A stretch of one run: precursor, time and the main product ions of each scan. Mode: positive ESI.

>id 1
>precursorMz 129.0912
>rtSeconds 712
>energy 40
Ion m/z | int
:--- | :---
55.055 | 42.39
69.070 | 71.83
84.044 | 66.61
84.081 | 100.00
//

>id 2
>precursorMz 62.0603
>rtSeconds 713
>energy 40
Ion m/z | int
:--- | :---
62.043 | 17.41
62.060 | 100.00
//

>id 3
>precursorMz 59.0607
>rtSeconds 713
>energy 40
Ion m/z | int
:--- | :---
59.061 | 100.00
//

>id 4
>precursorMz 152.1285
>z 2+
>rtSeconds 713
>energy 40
Ion m/z | int
:--- | :---
58.066 | 35.06
59.050 | 61.33
59.073 | 39.84
73.065 | 100.00
89.060 | 40.67
114.128 | 8.76
117.091 | 10.47
128.623 | 5.55
135.102 | 36.28
152.128 | 20.12
//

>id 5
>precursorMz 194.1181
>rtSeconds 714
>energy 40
Ion m/z | int
:--- | :---
71.073 | 2.03
72.081 | 11.73
98.984 | 17.60
123.011 | 4.12
158.961 | 55.37
176.972 | 100.00
194.116 | 2.65
//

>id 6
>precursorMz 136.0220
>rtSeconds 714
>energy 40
Ion m/z | int
:--- | :---
109.011 | 6.71
136.022 | 100.00
//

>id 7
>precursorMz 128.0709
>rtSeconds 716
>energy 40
Ion m/z | int
:--- | :---
82.065 | 75.29
91.085 | 19.46
100.076 | 24.88
113.887 | 20.09
128.071 | 100.00
//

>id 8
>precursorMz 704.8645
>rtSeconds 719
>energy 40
Ion m/z | int
:--- | :---
72.081 | 2.33
98.984 | 12.70
158.961 | 32.45
176.972 | 100.00
268.321 | 2.75
283.198 | 2.82
352.936 | 41.04
374.429 | 2.93
390.100 | 2.93
419.503 | 2.99
//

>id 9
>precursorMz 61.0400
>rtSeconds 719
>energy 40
Ion m/z | int
:--- | :---
61.040 | 100.00
//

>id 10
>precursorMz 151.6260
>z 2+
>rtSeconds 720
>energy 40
Ion m/z | int
:--- | :---
58.065 | 42.94
59.049 | 39.06
59.073 | 53.96
73.065 | 54.54
89.060 | 58.54
114.128 | 11.58
117.091 | 8.11
128.623 | 15.09
135.102 | 20.28
151.626 | 100.00
//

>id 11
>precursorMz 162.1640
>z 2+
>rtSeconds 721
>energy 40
Ion m/z | int
:--- | :---
66.116 | 17.29
69.138 | 55.37
85.029 | 54.83
103.039 | 20.94
105.034 | 30.42
111.148 | 16.67
144.066 | 22.33
153.159 | 42.63
162.164 | 100.00
171.169 | 68.26
//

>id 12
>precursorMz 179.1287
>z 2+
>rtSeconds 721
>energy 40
Ion m/z | int
:--- | :---
70.065 | 4.21
84.081 | 12.06
98.984 | 14.93
100.989 | 25.15
147.612 | 6.54
158.961 | 23.07
160.965 | 100.00
179.129 | 6.19
228.171 | 7.09
229.155 | 3.84
//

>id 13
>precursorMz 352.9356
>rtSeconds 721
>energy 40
Ion m/z | int
:--- | :---
98.984 | 13.84
158.961 | 48.22
176.972 | 100.00
//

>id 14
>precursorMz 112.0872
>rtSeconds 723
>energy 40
Ion m/z | int
:--- | :---
80.066 | 25.34
82.059 | 29.00
95.061 | 100.00
112.087 | 39.11
//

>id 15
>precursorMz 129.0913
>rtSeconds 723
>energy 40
Ion m/z | int
:--- | :---
69.070 | 41.80
70.065 | 44.12
84.044 | 64.45
84.081 | 100.00
111.055 | 51.03
//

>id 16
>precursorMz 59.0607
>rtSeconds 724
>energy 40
Ion m/z | int
:--- | :---
59.061 | 100.00
//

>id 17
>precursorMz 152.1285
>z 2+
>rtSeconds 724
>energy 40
Ion m/z | int
:--- | :---
58.066 | 8.99
59.049 | 57.67
59.073 | 12.95
73.065 | 100.00
89.060 | 36.60
107.086 | 4.48
117.091 | 13.82
124.087 | 4.29
135.102 | 38.60
152.127 | 9.27
//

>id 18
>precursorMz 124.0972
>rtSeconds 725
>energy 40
Ion m/z | int
:--- | :---
83.061 | 100.00
//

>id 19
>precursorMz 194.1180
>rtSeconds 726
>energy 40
Ion m/z | int
:--- | :---
72.081 | 12.87
98.984 | 16.20
123.011 | 6.39
135.044 | 2.27
158.961 | 52.34
176.972 | 100.00
194.115 | 2.92
//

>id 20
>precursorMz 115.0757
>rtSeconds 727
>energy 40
Ion m/z | int
:--- | :---
69.070 | 64.02
70.065 | 65.28
70.073 | 50.54
72.081 | 43.40
80.058 | 96.60
97.084 | 77.33
98.060 | 100.00
//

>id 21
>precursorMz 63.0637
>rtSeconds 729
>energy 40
Ion m/z | int
:--- | :---
51.383 | 12.83
63.064 | 100.00
//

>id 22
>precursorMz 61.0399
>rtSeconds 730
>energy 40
Ion m/z | int
:--- | :---
61.040 | 100.00
61.085 | 0.83
//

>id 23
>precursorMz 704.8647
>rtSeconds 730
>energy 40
Ion m/z | int
:--- | :---
98.984 | 10.86
158.961 | 30.37
176.972 | 100.00
304.218 | 3.81
352.935 | 36.08
536.823 | 2.63
589.734 | 2.75
//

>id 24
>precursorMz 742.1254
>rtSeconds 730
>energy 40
Ion m/z | int
:--- | :---
70.065 | 75.73
84.045 | 100.00
84.081 | 67.43
86.097 | 50.00
110.072 | 81.35
191.077 | 41.41
195.990 | 41.14
227.835 | 74.41
304.210 | 51.22
321.674 | 41.19
//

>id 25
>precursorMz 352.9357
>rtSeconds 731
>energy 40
Ion m/z | int
:--- | :---
98.984 | 14.97
158.961 | 49.05
176.972 | 100.00
//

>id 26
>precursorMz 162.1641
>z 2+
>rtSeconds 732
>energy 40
Ion m/z | int
:--- | :---
66.116 | 11.31
68.130 | 10.86
69.138 | 55.03
85.029 | 52.83
103.039 | 22.77
105.034 | 10.00
111.148 | 17.44
153.159 | 47.61
162.164 | 100.00
171.169 | 81.84
//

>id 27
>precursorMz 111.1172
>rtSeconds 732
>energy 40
Ion m/z | int
:--- | :---
55.055 | 64.03
69.070 | 56.10
70.040 | 50.07
70.065 | 100.00
82.053 | 29.08
83.050 | 32.38
83.061 | 86.00
93.071 | 45.78
//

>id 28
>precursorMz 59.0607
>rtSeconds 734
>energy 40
Ion m/z | int
:--- | :---
59.061 | 100.00
//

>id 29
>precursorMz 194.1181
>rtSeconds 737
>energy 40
Ion m/z | int
:--- | :---
71.073 | 2.54
72.081 | 12.66
98.984 | 14.66
123.011 | 6.21
158.961 | 52.54
176.972 | 100.00
194.116 | 3.02
//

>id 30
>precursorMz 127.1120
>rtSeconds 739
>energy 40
Ion m/z | int
:--- | :---
79.054 | 52.29
81.070 | 68.41
84.081 | 44.68
85.051 | 44.36
109.064 | 55.22
110.080 | 100.00
//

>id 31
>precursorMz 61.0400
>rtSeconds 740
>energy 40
Ion m/z | int
:--- | :---
61.040 | 100.00
//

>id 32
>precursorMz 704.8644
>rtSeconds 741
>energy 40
Ion m/z | int
:--- | :---
98.984 | 11.40
158.961 | 28.27
176.972 | 100.00
352.936 | 41.33
//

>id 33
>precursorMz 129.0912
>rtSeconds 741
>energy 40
Ion m/z | int
:--- | :---
55.055 | 27.95
69.070 | 35.77
84.045 | 32.98
84.081 | 100.00
111.056 | 47.75
//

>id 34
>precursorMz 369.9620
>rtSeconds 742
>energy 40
Ion m/z | int
:--- | :---
144.072 | 7.96
158.961 | 38.26
176.972 | 100.00
226.924 | 13.51
304.228 | 14.03
//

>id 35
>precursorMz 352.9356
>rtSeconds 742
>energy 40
Ion m/z | int
:--- | :---
98.984 | 15.55
158.961 | 48.51
176.972 | 100.00
//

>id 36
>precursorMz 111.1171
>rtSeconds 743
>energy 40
Ion m/z | int
:--- | :---
55.055 | 80.75
69.070 | 79.91
70.040 | 45.70
70.065 | 100.00
82.053 | 32.33
83.061 | 91.58
93.070 | 33.61
//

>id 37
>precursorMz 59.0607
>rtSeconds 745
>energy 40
Ion m/z | int
:--- | :---
59.061 | 100.00
//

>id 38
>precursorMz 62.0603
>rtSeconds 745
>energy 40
Ion m/z | int
:--- | :---
62.060 | 100.00
//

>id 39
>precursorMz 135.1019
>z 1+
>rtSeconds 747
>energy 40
Ion m/z | int
:--- | :---
73.065 | 100.00
//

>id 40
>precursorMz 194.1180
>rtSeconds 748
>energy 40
Ion m/z | int
:--- | :---
72.081 | 15.95
98.984 | 16.10
123.011 | 6.33
135.044 | 3.42
158.961 | 56.88
176.972 | 100.00
194.119 | 2.73
//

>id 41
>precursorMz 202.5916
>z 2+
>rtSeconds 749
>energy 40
Ion m/z | int
:--- | :---
62.060 | 31.11
102.092 | 100.00
116.071 | 12.39
127.033 | 30.92
130.065 | 17.25
158.061 | 44.93
158.961 | 13.33
159.068 | 15.92
186.106 | 20.15
194.078 | 19.57
//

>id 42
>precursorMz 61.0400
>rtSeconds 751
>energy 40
Ion m/z | int
:--- | :---
52.889 | 1.01
61.040 | 100.00
//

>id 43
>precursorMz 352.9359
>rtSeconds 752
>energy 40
Ion m/z | int
:--- | :---
98.984 | 15.66
158.961 | 48.75
176.972 | 100.00
//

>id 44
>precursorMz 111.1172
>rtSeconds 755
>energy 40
Ion m/z | int
:--- | :---
55.055 | 60.32
69.070 | 66.76
70.040 | 42.54
70.066 | 89.23
82.053 | 57.11
83.050 | 29.17
83.061 | 100.00
88.004 | 25.16
93.070 | 36.97
//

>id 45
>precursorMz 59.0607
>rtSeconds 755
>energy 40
Ion m/z | int
:--- | :---
59.061 | 100.00
//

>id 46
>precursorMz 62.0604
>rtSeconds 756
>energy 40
Ion m/z | int
:--- | :---
52.232 | 18.96
62.060 | 100.00
//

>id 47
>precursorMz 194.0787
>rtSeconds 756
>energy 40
Ion m/z | int
:--- | :---
71.073 | 3.32
72.081 | 14.78
98.984 | 17.46
123.011 | 7.71
135.045 | 3.19
158.961 | 52.93
176.972 | 100.00
//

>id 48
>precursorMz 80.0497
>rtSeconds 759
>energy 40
Ion m/z | int
:--- | :---
53.039 | 2.07
80.050 | 100.00
//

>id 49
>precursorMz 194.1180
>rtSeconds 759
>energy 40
Ion m/z | int
:--- | :---
71.073 | 2.48
72.081 | 15.04
98.984 | 17.47
123.011 | 8.48
135.045 | 2.45
158.961 | 54.74
176.972 | 100.00
194.115 | 3.37
//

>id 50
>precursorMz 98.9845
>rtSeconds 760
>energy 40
Ion m/z | int
:--- | :---
75.911 | 1.25
79.020 | 1.47
82.029 | 1.76
98.984 | 100.00
//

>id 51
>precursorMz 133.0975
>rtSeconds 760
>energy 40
Ion m/z | int
:--- | :---
70.065 | 99.85
93.951 | 33.33
105.070 | 100.00
133.101 | 79.64
//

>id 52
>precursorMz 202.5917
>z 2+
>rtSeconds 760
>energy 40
Ion m/z | int
:--- | :---
60.081 | 24.70
62.060 | 22.39
102.092 | 81.95
127.033 | 53.20
130.065 | 45.51
158.060 | 100.00
159.068 | 21.37
186.106 | 38.47
194.078 | 34.09
230.096 | 25.47
//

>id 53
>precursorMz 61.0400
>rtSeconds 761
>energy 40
Ion m/z | int
:--- | :---
50.896 | 1.07
61.040 | 100.00
//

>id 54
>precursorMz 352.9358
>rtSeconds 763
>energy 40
Ion m/z | int
:--- | :---
98.984 | 16.49
158.961 | 48.71
176.972 | 100.00
//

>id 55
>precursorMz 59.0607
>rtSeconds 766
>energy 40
Ion m/z | int
:--- | :---
59.061 | 100.00
//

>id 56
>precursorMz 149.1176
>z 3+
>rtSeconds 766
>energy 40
Ion m/z | int
:--- | :---
65.039 | 26.31
74.689 | 3.76
93.034 | 17.87
105.034 | 7.18
111.044 | 8.41
121.029 | 100.00
121.040 | 29.98
155.462 | 4.41
344.285 | 3.91
//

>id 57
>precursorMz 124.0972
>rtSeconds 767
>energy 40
Ion m/z | int
:--- | :---
56.050 | 15.68
83.061 | 100.00
97.076 | 16.86
112.039 | 7.83
//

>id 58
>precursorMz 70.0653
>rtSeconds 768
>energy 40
Ion m/z | int
:--- | :---
68.050 | 2.17
70.065 | 100.00
//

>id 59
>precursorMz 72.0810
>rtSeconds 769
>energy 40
Ion m/z | int
:--- | :---
55.055 | 1.70
72.081 | 100.00
//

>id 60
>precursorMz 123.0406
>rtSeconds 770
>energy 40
Ion m/z | int
:--- | :---
67.055 | 35.32
78.063 | 69.29
80.050 | 35.06
81.070 | 80.76
95.086 | 42.06
100.025 | 100.00
117.103 | 48.28
118.035 | 40.97
//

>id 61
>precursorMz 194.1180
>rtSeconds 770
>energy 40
Ion m/z | int
:--- | :---
71.073 | 2.99
72.081 | 17.27
98.984 | 16.28
123.011 | 8.39
135.044 | 3.12
158.961 | 51.90
176.972 | 100.00
194.118 | 2.64
//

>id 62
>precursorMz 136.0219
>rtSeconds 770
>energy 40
Ion m/z | int
:--- | :---
109.011 | 7.23
136.022 | 100.00
//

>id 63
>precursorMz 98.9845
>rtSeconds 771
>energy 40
Ion m/z | int
:--- | :---
82.029 | 2.36
91.078 | 1.58
98.984 | 100.00
//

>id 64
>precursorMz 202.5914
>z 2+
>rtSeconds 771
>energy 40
Ion m/z | int
:--- | :---
60.081 | 14.09
62.060 | 28.06
102.092 | 100.00
127.033 | 24.32
130.065 | 25.61
158.061 | 53.36
159.069 | 9.90
186.106 | 17.19
194.079 | 20.90
230.097 | 14.13
//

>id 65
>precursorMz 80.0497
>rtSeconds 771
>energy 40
Ion m/z | int
:--- | :---
53.039 | 2.04
55.990 | 0.78
80.050 | 100.00
//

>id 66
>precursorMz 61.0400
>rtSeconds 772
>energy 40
Ion m/z | int
:--- | :---
52.016 | 0.82
54.977 | 0.71
57.634 | 1.02
61.040 | 100.00
//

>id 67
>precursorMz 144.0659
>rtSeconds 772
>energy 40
Ion m/z | int
:--- | :---
126.056 | 82.51
144.067 | 100.00
//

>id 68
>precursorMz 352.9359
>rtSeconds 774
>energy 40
Ion m/z | int
:--- | :---
98.984 | 15.41
158.961 | 46.85
176.972 | 100.00
//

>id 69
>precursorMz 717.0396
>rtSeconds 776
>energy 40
Ion m/z | int
:--- | :---
70.065 | 73.39
86.096 | 100.00
103.853 | 60.21
110.071 | 62.06
448.933 | 55.42
454.893 | 58.98
600.201 | 57.47
//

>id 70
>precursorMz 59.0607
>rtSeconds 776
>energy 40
Ion m/z | int
:--- | :---
59.061 | 100.00
//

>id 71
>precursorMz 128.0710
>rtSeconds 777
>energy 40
Ion m/z | int
:--- | :---
82.065 | 100.00
128.071 | 55.03
//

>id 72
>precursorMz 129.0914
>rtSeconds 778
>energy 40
Ion m/z | int
:--- | :---
59.031 | 48.14
73.969 | 48.99
84.044 | 58.53
84.081 | 100.00
//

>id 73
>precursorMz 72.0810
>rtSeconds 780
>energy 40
Ion m/z | int
:--- | :---
55.055 | 1.12
72.081 | 100.00
//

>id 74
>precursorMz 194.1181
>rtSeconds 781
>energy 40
Ion m/z | int
:--- | :---
71.073 | 3.45
72.081 | 16.97
98.984 | 16.03
123.011 | 8.86
135.044 | 2.00
158.961 | 52.49
176.972 | 100.00
194.116 | 3.91
//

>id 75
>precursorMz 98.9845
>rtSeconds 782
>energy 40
Ion m/z | int
:--- | :---
80.974 | 2.41
81.070 | 2.05
82.029 | 2.63
98.985 | 100.00
//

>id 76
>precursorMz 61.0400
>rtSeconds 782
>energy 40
Ion m/z | int
:--- | :---
61.040 | 100.00
//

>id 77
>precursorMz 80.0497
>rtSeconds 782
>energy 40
Ion m/z | int
:--- | :---
53.039 | 1.79
80.050 | 100.00
//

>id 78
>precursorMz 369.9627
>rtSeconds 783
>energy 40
Ion m/z | int
:--- | :---
158.961 | 19.35
174.216 | 9.23
176.972 | 100.00
304.215 | 9.83
352.934 | 10.50
//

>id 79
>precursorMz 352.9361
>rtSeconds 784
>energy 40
Ion m/z | int
:--- | :---
98.985 | 14.39
158.961 | 47.68
176.972 | 100.00
//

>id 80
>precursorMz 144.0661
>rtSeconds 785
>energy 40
Ion m/z | int
:--- | :---
98.097 | 95.27
144.067 | 100.00
//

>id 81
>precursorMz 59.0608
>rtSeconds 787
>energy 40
Ion m/z | int
:--- | :---
59.061 | 100.00
//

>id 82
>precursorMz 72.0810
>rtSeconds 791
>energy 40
Ion m/z | int
:--- | :---
55.055 | 1.51
72.081 | 100.00
//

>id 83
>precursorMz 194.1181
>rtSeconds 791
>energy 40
Ion m/z | int
:--- | :---
71.074 | 3.07
72.081 | 19.69
98.984 | 19.07
123.011 | 7.78
135.044 | 2.80
158.961 | 58.64
176.972 | 100.00
194.118 | 3.13
//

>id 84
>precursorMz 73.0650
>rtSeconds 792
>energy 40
Ion m/z | int
:--- | :---
56.050 | 28.86
73.065 | 100.00
//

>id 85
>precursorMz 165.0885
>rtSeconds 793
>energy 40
Ion m/z | int
:--- | :---
88.060 | 2.06
89.068 | 6.30
100.056 | 4.54
102.071 | 6.87
118.079 | 100.00
165.089 | 24.16
//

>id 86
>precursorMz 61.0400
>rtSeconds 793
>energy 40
Ion m/z | int
:--- | :---
59.049 | 0.92
61.040 | 100.00
//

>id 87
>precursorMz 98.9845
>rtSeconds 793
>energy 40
Ion m/z | int
:--- | :---
71.050 | 1.82
81.045 | 1.44
98.984 | 100.00
//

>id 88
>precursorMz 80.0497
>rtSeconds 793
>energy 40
Ion m/z | int
:--- | :---
53.039 | 1.47
80.050 | 100.00
//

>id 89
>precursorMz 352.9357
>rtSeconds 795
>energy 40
Ion m/z | int
:--- | :---
98.984 | 18.19
158.961 | 62.89
176.972 | 100.00
//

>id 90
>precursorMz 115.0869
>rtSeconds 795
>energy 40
Ion m/z | int
:--- | :---
69.070 | 62.76
70.065 | 100.00
70.074 | 28.13
72.081 | 34.83
74.938 | 39.42
80.058 | 50.52
97.085 | 54.52
98.060 | 65.02
98.068 | 33.89
115.087 | 95.01
//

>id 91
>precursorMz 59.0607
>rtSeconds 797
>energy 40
Ion m/z | int
:--- | :---
50.008 | 0.52
59.061 | 100.00
//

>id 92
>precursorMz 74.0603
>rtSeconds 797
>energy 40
Ion m/z | int
:--- | :---
56.050 | 2.01
74.060 | 100.00
//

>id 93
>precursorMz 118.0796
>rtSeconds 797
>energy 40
Ion m/z | int
:--- | :---
58.066 | 75.43
59.073 | 100.00
76.933 | 7.88
88.061 | 4.59
89.068 | 14.55
92.102 | 5.07
100.056 | 7.80
//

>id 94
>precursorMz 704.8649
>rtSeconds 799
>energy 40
Ion m/z | int
:--- | :---
61.966 | 3.74
98.985 | 10.15
111.052 | 3.51
158.961 | 33.08
176.972 | 100.00
212.194 | 4.16
352.936 | 42.60
//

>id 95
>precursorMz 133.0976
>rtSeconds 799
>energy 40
Ion m/z | int
:--- | :---
70.066 | 44.97
75.997 | 27.03
82.111 | 30.35
105.070 | 100.00
120.067 | 27.51
//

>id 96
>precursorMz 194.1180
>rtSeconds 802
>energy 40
Ion m/z | int
:--- | :---
71.073 | 3.24
72.081 | 19.81
98.985 | 16.28
123.012 | 8.81
135.044 | 2.48
158.961 | 58.20
176.972 | 100.00
194.115 | 3.92
//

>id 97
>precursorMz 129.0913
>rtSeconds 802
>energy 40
Ion m/z | int
:--- | :---
60.921 | 48.75
69.070 | 71.48
84.044 | 100.00
84.081 | 72.12
//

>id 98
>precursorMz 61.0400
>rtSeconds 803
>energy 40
Ion m/z | int
:--- | :---
61.040 | 100.00
//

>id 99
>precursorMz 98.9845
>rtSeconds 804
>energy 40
Ion m/z | int
:--- | :---
71.049 | 1.57
82.029 | 1.99
82.065 | 2.27
98.984 | 100.00
//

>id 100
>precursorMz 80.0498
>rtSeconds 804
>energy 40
Ion m/z | int
:--- | :---
53.039 | 2.03
80.050 | 100.00
//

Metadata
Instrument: Thermo Q Exactive HF-X Orbitrap
Method: positive ion data-dependent MS/MS
Run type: pooled QC
Sample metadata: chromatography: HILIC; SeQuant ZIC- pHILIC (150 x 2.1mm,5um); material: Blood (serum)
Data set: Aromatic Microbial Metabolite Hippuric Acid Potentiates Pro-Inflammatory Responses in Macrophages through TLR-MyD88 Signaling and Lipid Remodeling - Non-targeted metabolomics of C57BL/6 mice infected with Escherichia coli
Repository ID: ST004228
